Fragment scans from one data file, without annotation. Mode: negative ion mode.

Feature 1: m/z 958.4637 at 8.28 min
m/e: 79.0405,96.9694,140.0126,149.1003,216.9297,253.2165,279.2330,281.2490,582.6560,731.2890,740.5250,860.4870
Intensity: 54,256,65,70,72,79,1000,406,63,88,411,538

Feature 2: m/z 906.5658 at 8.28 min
m/e: 78.9588,96.9697,134.1468,199.2194,483.1481
Intensity: 375,1000,45,53,54

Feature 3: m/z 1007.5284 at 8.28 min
m/e: 78.9588,93.0622,127.1674,152.9963,223.0016,241.0124,283.2643,297.0384,305.2489,419.2565,581.3099,709.9878,887.5703,888.5759
Intensity: 36,21,21,89,83,290,358,21,431,107,83,20,1000,70

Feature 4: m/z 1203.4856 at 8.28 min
m/e: 152.9967,170.9095,241.0122,252.1626,283.2642,286.0308,297.1266,305.2487,393.8999,419.2587,440.2449,535.4040,552.5141,863.4235,887.5700,1125.9048,1172.7396
Intensity: 38,27,112,27,65,28,28,114,28,64,26,31,28,35,1000,35,30

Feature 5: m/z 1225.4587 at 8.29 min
m/e: 142.8668,152.9952,223.0027,241.0118,257.1460,283.2648,305.2488,419.2593,581.3105,618.7262,619.9003,887.5704
Intensity: 29,30,36,120,33,200,238,95,61,28,30,1000

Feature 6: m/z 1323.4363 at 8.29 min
m/e: 101.9933,213.8279,241.0128,268.9229,305.2488,419.2544,521.7891,535.3226,545.7394,674.3885,887.5699,1049.2289
Intensity: 37,36,50,37,171,62,41,58,44,51,1000,48

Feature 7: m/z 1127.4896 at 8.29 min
m/e: 152.9962,220.8334,241.0129,283.2649,305.2493,362.9023,581.3058,739.9088,786.2068,887.5712
Intensity: 67,55,196,319,271,54,97,55,62,1000

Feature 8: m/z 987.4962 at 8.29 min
m/e: 78.9587,96.9602,152.9960,179.8930,180.9004,222.9990,241.0123,283.2647,284.2671,305.2491,306.2522,419.2598,420.2597,660.7388,808.4317,888.5734,889.5768,987.4932
Intensity: 135,366,157,155,87,102,375,435,94,460,323,87,94,83,102,505,1000,357

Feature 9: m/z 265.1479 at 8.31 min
m/e: 77.9482,83.1028,96.9601,105.1109,105.1304,221.1862,265.1480
Intensity: 11,11,257,11,10,14,1000

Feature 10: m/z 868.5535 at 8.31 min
m/e: 78.9587,96.9697,194.1127,272.7849,336.3369,449.9007,516.4111,718.0671
Intensity: 258,1000,61,60,64,57,70,70

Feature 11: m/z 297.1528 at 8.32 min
m/e: 176.9361,225.2175,278.8839,297.1532
Intensity: 158,19,19,1000

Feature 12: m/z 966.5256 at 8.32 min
m/e: 78.9584,84.0926,96.0754,96.9698,122.9140,176.9366,201.8809,391.1312,770.1283,782.2854
Intensity: 120,86,96,1000,91,106,99,123,110,134

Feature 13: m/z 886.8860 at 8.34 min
m/e: 78.9587,96.9695,152.9958,223.0015,241.0121,259.0223,261.2579,283.2643,297.0384,305.2489,315.0501,419.2572,581.3120,599.3207,603.2951
Intensity: 130,54,236,162,641,59,33,983,78,1000,39,187,164,36,27

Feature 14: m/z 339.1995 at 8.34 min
m/e: 51.2097,56.7467,58.5971,67.1369,70.8836,90.6907,91.3156,96.4611,251.5439,262.5948,294.0417,339.1998
Intensity: 22,19,19,19,27,27,54,22,26,22,23,1000

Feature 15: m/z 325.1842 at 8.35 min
m/e: 183.0120,325.1847
Intensity: 14,1000

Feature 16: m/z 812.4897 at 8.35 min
m/e: 78.9587,96.9698,140.0124,152.9958,253.2173,255.2330,279.2331,280.7162,281.2497,283.2645,303.2332,305.2492,309.2806,341.1763,419.2573,714.5155,725.5161,752.5656
Intensity: 169,139,33,312,312,296,1000,29,225,536,277,165,35,35,172,257,119,43

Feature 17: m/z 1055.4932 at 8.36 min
m/e: 103.9633,182.2114,241.0128,283.2648,419.2583,494.1376,690.5167,837.5548
Intensity: 47,49,84,112,80,57,55,1000

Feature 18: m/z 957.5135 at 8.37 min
m/e: 165.1393,183.9233,241.0119,255.2331,283.2643,453.1757,594.8538,837.5580,887.3337
Intensity: 67,81,286,357,442,75,80,1000,77

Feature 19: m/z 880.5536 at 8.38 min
m/e: 78.9587,96.9696,144.9479,331.2212,739.3889,796.8500
Intensity: 354,1000,66,61,69,68

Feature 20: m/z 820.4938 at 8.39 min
m/e: 259.2435,303.2334,305.2499,318.1285,418.2746,436.2832,722.5146
Intensity: 57,1000,89,54,72,121,376

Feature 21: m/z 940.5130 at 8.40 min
m/e: 78.9587,96.9696,101.8808,115.1462,176.9362,303.2332,436.2843,554.6140,709.1892,722.5153
Intensity: 138,1000,68,78,106,628,97,71,86,357

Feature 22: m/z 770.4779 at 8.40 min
m/e: 78.9588,96.9698,196.0367,227.2014,253.2172,281.2487,293.2948,347.6602,403.2614,436.2845,653.1991,672.4986
Intensity: 40,35,29,239,1000,240,33,29,38,138,32,312

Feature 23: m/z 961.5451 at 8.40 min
m/e: 78.9585,96.9601,152.9960,241.0119,259.0213,281.2496,283.2644,300.0795,414.0634,419.2567,581.3094,621.3719,638.2097,829.1280,837.1105,863.5702,864.5759,938.0242
Intensity: 59,263,50,286,45,399,441,42,46,70,52,49,47,42,58,1000,54,45

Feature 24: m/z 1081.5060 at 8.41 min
m/e: 90.1027,152.9961,241.0122,281.2487,283.2639,419.2580,581.3135,601.8459,615.7158,863.5695,864.5731
Intensity: 20,50,162,131,150,43,49,26,22,1000,36

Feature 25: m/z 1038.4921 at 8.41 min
m/e: 74.9323,78.9588,90.1264,96.9696,162.1861,176.9366,198.9186,210.1958,216.9291,220.0291,303.2338,722.5159,842.4882,993.4589
Intensity: 112,247,150,813,126,121,123,137,467,120,1000,181,613,171

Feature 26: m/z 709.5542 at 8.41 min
m/e: 76.0058,92.1212,164.1832,241.2182,288.2935,433.3699
Intensity: 84,82,92,372,1000,108

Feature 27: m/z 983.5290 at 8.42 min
m/e: 141.8641,146.9803,152.9971,220.1270,241.0131,281.2486,283.2652,341.9388,373.1483,377.4184,419.2584,581.3176,863.5682,912.1619
Intensity: 37,42,146,46,336,385,376,45,47,59,98,89,1000,48

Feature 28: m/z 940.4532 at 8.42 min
m/e: 78.9588,96.0659,96.9696,98.9562,121.9872,169.0674,198.9181,209.7864,216.9284,259.2443,303.2328,427.8010,436.2827,458.2511,600.0493,722.5139,842.4770
Intensity: 190,39,476,40,37,38,168,45,62,82,1000,42,64,43,49,497,75

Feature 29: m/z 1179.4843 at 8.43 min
m/e: 160.9026,174.0830,185.0315,283.2655,348.2373,490.4083,543.2900,863.5689,1143.7938
Intensity: 50,63,56,100,56,75,65,1000,75

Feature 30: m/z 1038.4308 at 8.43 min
m/e: 96.9697,176.9352,198.9180,212.1464,216.9286,296.8844,303.2332,468.5361,722.5123,842.4737,849.0776,897.8637
Intensity: 575,107,192,132,567,113,1000,115,587,840,142,136

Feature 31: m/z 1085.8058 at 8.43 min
m/e: 78.9588,96.9690,152.9966,198.0357,281.2484,283.2643,463.2476,693.3467,739.5194,1085.8064
Intensity: 93,48,90,43,647,609,845,53,54,1000

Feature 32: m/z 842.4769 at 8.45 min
m/e: 66.9915,76.8877,78.9588,96.9696,281.2507,293.2489,303.2330,436.2845,546.3892,598.8502,722.5150
Intensity: 51,57,122,527,59,89,1000,87,70,66,137

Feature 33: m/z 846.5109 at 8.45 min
m/e: 218.1503,252.9227,303.2334,305.2501,329.2489,436.2820,748.5372
Intensity: 47,42,323,49,1000,200,444

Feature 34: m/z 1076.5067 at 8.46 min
m/e: 78.9588,96.9697,117.0347,176.9355,194.9471,338.9016,761.5818,880.5532,1057.7338
Intensity: 347,1000,27,247,231,30,35,134,35

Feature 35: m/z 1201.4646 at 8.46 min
m/e: 241.0116,283.2651,493.0412,863.5701,892.2672
Intensity: 249,225,77,1000,80

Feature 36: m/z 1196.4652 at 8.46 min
m/e: 96.9695,198.9182,216.9285,252.0002,314.9050,468.8067,913.7972,1031.0234
Intensity: 355,637,1000,68,68,65,85,70

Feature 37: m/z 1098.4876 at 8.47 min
m/e: 78.9587,87.1061,96.9696,150.8960,168.1353,198.9182,216.9282,256.7170,400.8835,466.2089,524.7316,585.6068,616.3279,776.9291
Intensity: 349,54,492,61,64,585,1000,65,68,70,63,68,68,65

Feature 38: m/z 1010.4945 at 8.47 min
m/e: 76.9850,96.9695,160.8522,176.9357,784.3746
Intensity: 122,1000,140,173,184

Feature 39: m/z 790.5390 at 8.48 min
m/e: 63.9851,79.0396,175.9524,197.8092,267.2324,281.2496,285.2575,303.2335,329.2499,474.9997,530.5582
Intensity: 108,123,112,137,251,1000,168,189,993,143,115

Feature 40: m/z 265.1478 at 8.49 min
m/e: 51.0117,78.9147,86.1116,96.9601,197.9027,265.1482
Intensity: 9,11,10,323,11,1000

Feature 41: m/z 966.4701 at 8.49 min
m/e: 78.9585,96.9700,118.0429,122.9043,176.9357,194.9476,198.9179,216.9304,303.2349,304.0884,329.2483,703.2957,748.5307,868.4929
Intensity: 199,838,124,113,148,151,247,122,748,109,996,136,1000,380

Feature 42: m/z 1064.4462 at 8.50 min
m/e: 78.9587,96.9697,128.9384,198.9183,216.9283,303.2309,329.2491,671.2043,748.5286,754.5928,868.4880
Intensity: 268,907,196,231,821,366,439,247,378,236,1000

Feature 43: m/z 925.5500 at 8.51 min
m/e: 78.9589,96.9696,98.0281,129.9411,168.0435,176.9359,194.9468,244.8786,323.0453,335.2920,479.5242,715.5799,827.5745
Intensity: 284,1000,22,23,27,108,38,27,28,32,30,131,110

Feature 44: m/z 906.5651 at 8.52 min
m/e: 66.9134,78.9588,96.9696,177.0909,190.0605,437.6550,543.3561,791.8813
Intensity: 28,317,1000,32,31,33,44,39

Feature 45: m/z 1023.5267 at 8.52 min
m/e: 78.9587,96.9696,137.0345,176.9359,194.9456,283.9140,323.2363,507.5877,516.0941,534.6174,547.2469,648.6315,673.8773,715.5833,827.5668
Intensity: 305,1000,57,62,120,60,53,58,57,56,68,55,69,119,404

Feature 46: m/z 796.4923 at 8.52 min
m/e: 84.9423,88.9346,253.2177,281.2498,698.5117
Intensity: 47,44,1000,301,219

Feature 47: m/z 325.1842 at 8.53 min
m/e: 91.3244,183.0128,325.1845
Intensity: 46,13,1000

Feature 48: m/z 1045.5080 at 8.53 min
m/e: 78.9589,90.9199,96.9696,99.9888,143.0755,148.8976,198.9184,216.9283,276.1658,338.7108,376.4232,433.2555,499.7006,546.4221,833.0099,893.7325,948.8567
Intensity: 113,60,371,48,52,60,633,1000,55,54,54,63,64,75,79,63,59

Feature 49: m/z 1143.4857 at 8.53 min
m/e: 80.0682,96.9696,198.9177,216.9284,308.1144,314.9059,397.2818,597.1885,657.6901,1053.8899
Intensity: 51,280,505,1000,59,84,61,57,52,66

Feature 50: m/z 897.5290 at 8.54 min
m/e: 96.9602,97.0059,106.9904,152.9962,189.1100,283.2648,305.2491,306.2511,442.6529,799.5538
Intensity: 31,23,26,59,28,450,1000,30,29,533

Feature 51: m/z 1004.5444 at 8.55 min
m/e: 78.9588,96.9696,176.9363,194.9463,299.2716,536.2053,906.5706
Intensity: 385,1000,161,149,27,28,41

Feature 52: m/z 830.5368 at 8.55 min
m/e: 78.9588,96.9697,255.2331,305.2493,306.2531,307.2551
Intensity: 283,1000,56,77,60,24

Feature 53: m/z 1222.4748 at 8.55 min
m/e: 96.9696,170.1068,198.9183,216.9291,314.9041
Intensity: 396,64,563,1000,133

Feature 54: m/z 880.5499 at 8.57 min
m/e: 78.9588,96.9697,108.9352,176.0091,176.1648,246.7269,281.2469,305.2489,331.2638,544.4933,842.0248
Intensity: 206,1000,70,55,51,54,92,89,115,66,66

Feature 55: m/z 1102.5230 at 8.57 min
m/e: 77.1006,78.9588,86.8897,96.9696,117.1559,121.0329,157.0936,176.9364,194.9463,240.1503,305.2482,452.3631,906.5670,1008.0493
Intensity: 26,527,33,1000,26,30,34,252,218,32,34,34,114,36

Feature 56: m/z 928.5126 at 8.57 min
m/e: 78.9587,96.9697,176.9363,194.9465,255.2326,830.5418
Intensity: 224,1000,176,145,23,26

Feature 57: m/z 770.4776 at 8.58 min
m/e: 253.2175,418.2703,436.2856,672.4991
Intensity: 1000,30,68,226

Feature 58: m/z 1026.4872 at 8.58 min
m/e: 78.9587,96.9696,176.9361,194.9466,198.9177,216.9282,308.8604,342.8958,773.0246,774.0330,830.5374
Intensity: 289,1000,273,222,51,36,24,27,38,53,125

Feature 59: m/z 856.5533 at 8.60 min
m/e: 78.9588,96.9697,281.2486,305.2487,306.2534,307.2565,796.5755
Intensity: 270,1000,63,66,80,26,29

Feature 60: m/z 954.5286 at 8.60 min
m/e: 78.9588,96.9697,176.9361,194.9464,856.5527
Intensity: 268,1000,187,81,57

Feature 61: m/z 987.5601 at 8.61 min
m/e: 96.9599,148.0603,152.9956,241.0119,253.1692,283.2639,288.8309,307.2647,413.8981,419.2569,478.1516,581.3122,605.3044,619.1758,684.0369,889.5845
Intensity: 363,44,79,301,44,486,42,366,44,153,46,97,51,50,45,1000

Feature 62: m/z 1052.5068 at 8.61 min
m/e: 78.9587,96.9696,176.9361,194.9468,856.5543
Intensity: 314,1000,223,239,142

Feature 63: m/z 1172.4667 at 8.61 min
m/e: 96.9696,140.8996,176.9359,194.9470,198.9180,209.7707,216.9287,296.8941,314.9051,385.1033,408.6839,618.3350,724.1462
Intensity: 347,23,41,45,601,22,1000,28,153,25,21,25,24

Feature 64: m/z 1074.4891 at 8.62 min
m/e: 78.9587,96.9696,140.8889,141.1744,176.9361,194.9474,198.9181,216.9287,216.9716,314.9051,416.7390
Intensity: 191,425,21,21,84,27,583,1000,21,33,22

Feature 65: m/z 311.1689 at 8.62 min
m/e: 67.9552,87.9083,97.0249,157.9396,183.0119,311.1690
Intensity: 12,15,11,13,26,1000

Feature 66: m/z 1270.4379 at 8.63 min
m/e: 96.9696,176.9373,184.0601,198.9178,216.9284,222.9250,314.9062,630.8278
Intensity: 228,63,50,463,1000,51,201,51

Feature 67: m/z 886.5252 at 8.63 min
m/e: 78.9586,96.9601,152.9960,281.2488,283.2646,284.2681,299.2859,337.3271,417.2443,419.2567,437.2665,625.4128,657.7068,701.5143,702.5278,788.5399,789.5531
Intensity: 203,41,466,328,1000,26,24,22,51,396,167,25,22,557,31,223,33

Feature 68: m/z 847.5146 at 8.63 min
m/e: 152.9963,155.1875,255.2337,283.2641,328.1861,352.8455,749.5349
Intensity: 112,48,578,1000,55,55,699

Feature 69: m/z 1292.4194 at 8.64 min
m/e: 202.2513,216.9281,300.8652,318.8766,336.8856,576.2128
Intensity: 184,185,379,1000,298,259

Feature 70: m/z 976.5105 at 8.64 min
m/e: 78.0671,78.9587,96.9696,138.9809,198.9181,216.9285,554.7155,580.4791,625.1266
Intensity: 35,420,1000,33,920,725,43,38,41

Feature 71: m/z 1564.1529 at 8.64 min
m/e: 255.2331,281.2488,480.3083,744.5573
Intensity: 421,1000,48,783

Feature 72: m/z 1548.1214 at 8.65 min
m/e: 141.7363,152.9961,162.4526,172.7752,221.8258,281.2487,283.2646,383.6308,417.1886,417.2427,419.2556,437.2659,473.1353,474.6467,701.4045,701.5158,788.5477,1029.7018
Intensity: 20,278,23,21,24,350,1000,31,32,66,454,245,37,30,54,895,521,37

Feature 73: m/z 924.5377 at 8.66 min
m/e: 78.9587,96.9696,146.9462,164.9572,292.7748,385.3995
Intensity: 203,1000,32,659,28,26

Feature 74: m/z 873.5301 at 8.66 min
m/e: 112.9858,152.9958,171.0071,281.2488,282.2509,283.2646,309.2800,775.5529,776.5571
Intensity: 121,85,25,1000,24,349,35,533,35

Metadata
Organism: Homo sapiens
Acquired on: Thermo Q Exactive Orbitrap
Run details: material: LNCaP AI cells; method: negative polarity, reversed-phase C18; extract: butanol-methanol (1:1); strain: LNCaP AI; chromatography: Reversed phase; Acquity CSH C18 (100 x 2.1mm, 1.7um)
Title: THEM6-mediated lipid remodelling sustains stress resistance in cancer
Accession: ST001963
